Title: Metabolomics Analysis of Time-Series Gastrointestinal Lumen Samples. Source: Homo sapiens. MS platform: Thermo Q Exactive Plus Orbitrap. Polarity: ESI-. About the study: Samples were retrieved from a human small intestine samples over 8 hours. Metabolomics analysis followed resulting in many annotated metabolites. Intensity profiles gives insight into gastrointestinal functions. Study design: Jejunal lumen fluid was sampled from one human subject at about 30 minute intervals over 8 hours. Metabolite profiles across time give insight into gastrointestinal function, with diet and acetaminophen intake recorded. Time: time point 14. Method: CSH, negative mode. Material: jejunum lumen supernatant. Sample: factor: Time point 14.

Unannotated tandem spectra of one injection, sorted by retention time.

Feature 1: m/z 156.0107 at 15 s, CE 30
78.972   24
92.049   527
156.011   1000

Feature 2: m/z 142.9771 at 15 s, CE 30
75.874   179
81.074   172
139.066   194
142.977   1000

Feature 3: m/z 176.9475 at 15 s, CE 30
94.979   86
156.941   1000
158.937   97
176.947   197

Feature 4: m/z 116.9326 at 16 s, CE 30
73.942   20
99.924   242
116.933   1000

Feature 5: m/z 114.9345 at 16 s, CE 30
114.934   1000

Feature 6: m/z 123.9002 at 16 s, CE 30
73.132   16
75.507   14
87.175   17
96.646   16
106.200   17
106.505   17
120.159   18
123.900   1000

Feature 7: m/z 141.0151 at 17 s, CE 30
86.828   1000
90.847   899
105.620   883
123.337   736
138.987   815

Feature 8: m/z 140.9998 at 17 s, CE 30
107.447   1000

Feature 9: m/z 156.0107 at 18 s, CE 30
92.049   422
156.011   1000

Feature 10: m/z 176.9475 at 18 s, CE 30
94.979   95
156.941   1000
158.937   90
176.947   183

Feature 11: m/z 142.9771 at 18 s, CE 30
142.977   820
143.023   1000

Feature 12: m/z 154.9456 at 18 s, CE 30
72.979   5
72.991   11
154.946   1000

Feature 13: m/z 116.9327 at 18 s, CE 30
99.924   152
116.933   1000

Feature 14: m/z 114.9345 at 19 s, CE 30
114.934   1000
114.957   8

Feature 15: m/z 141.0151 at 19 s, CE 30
96.807   759
141.019   1000

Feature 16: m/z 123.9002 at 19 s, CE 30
123.900   1000
123.970   33

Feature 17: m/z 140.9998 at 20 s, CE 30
70.602   838
138.077   1000

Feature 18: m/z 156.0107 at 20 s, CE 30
78.972   21
92.049   410
156.011   1000

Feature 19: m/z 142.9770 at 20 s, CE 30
74.987   200
142.977   1000

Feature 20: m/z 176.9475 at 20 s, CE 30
94.979   75
156.941   1000
158.937   99
176.947   201

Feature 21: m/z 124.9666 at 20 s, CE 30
113.054   168
124.967   1000

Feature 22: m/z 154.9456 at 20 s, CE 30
72.991   7
151.182   6
154.946   1000

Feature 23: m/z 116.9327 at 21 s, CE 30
70.002   16
99.924   197
116.933   1000

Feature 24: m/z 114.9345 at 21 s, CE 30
114.934   1000

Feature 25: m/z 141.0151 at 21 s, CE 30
99.357   927
115.520   1000

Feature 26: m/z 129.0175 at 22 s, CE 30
85.028   1000
129.017   85

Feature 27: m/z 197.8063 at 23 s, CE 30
160.840   390
162.837   1000
197.806   897

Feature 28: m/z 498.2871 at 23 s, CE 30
124.568   10
498.287   1000

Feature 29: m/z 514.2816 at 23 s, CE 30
514.100   9
514.137   7
514.282   1000
514.424   6
514.461   5
514.517   6

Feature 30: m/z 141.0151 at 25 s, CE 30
76.930   751
80.843   763
113.325   729
136.056   897
141.018   1000

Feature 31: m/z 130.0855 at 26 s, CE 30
73.385   29
94.729   30
115.918   50
120.423   26
130.086   1000

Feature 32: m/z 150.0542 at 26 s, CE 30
105.953   60
107.036   415
108.043   44
150.054   1000

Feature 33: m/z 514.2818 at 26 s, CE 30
514.049   5
514.100   5
514.139   6
514.281   1000
514.425   6
514.463   9

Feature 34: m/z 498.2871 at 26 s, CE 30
498.111   9
498.287   1000
498.455   5

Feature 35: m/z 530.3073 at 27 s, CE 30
74.023   188
448.304   1000
452.276   93
470.286   273
530.307   190

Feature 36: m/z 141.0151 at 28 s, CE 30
78.162   775
132.404   1000

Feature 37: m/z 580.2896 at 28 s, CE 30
498.287   1000

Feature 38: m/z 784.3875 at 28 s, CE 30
135.043   130
161.023   525
179.034   60
335.076   1000
448.305   367

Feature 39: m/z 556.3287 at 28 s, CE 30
139.078   11
139.091   5
556.328   1000

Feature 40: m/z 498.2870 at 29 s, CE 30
124.569   13
199.429   10
341.413   6
498.287   1000

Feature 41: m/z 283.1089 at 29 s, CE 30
114.900   10
267.083   10
268.073   20
283.109   1000

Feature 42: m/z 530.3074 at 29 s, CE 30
74.023   196
448.305   1000
470.287   80

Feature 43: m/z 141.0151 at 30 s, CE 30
73.802   998
137.194   1000

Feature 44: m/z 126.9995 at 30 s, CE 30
87.039   892
106.048   1000
125.313   760

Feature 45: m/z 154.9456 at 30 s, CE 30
92.049   13
94.080   11
104.910   11
154.946   1000

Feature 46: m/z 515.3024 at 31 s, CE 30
96.959   14
128.834   8
515.302   1000

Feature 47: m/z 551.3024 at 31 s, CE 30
103.104   6
137.823   6
197.109   15
197.130   17
214.123   5
280.329   5
304.226   5
551.302   1000

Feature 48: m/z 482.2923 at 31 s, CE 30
482.128   9
482.292   1000
482.459   5
482.504   7

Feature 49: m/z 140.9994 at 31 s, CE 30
77.012   1000
91.333   941
97.119   907
116.251   956

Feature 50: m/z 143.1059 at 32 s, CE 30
143.023   330
143.106   1000

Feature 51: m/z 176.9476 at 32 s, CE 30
156.941   1000
158.937   86
176.947   194

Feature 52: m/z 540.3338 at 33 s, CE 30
135.080   9
135.091   6
153.830   6
155.828   5
362.742   6
418.929   6
540.334   1000

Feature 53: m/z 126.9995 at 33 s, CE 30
126.903   1000

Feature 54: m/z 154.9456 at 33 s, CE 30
72.992   10
154.946   1000

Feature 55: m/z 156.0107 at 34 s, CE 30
79.980   18
92.049   440
156.011   1000

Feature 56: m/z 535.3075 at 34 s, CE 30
96.958   8
133.822   13
133.835   8
198.895   5
535.307   1000

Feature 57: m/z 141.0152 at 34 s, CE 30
99.131   666
116.181   704
141.018   1000

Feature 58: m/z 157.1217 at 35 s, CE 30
93.052   11
96.975   30
98.937   10
113.924   58
157.122   1000

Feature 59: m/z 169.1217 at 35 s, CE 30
148.992   6
169.122   1000

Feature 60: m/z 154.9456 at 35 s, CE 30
72.991   12
87.077   8
154.946   1000

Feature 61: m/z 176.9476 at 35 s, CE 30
94.979   51
156.941   1000
158.937   95
176.947   194

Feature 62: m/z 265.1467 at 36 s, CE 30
96.958   370
265.147   1000

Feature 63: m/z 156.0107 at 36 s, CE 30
79.979   19
92.049   459
156.011   1000
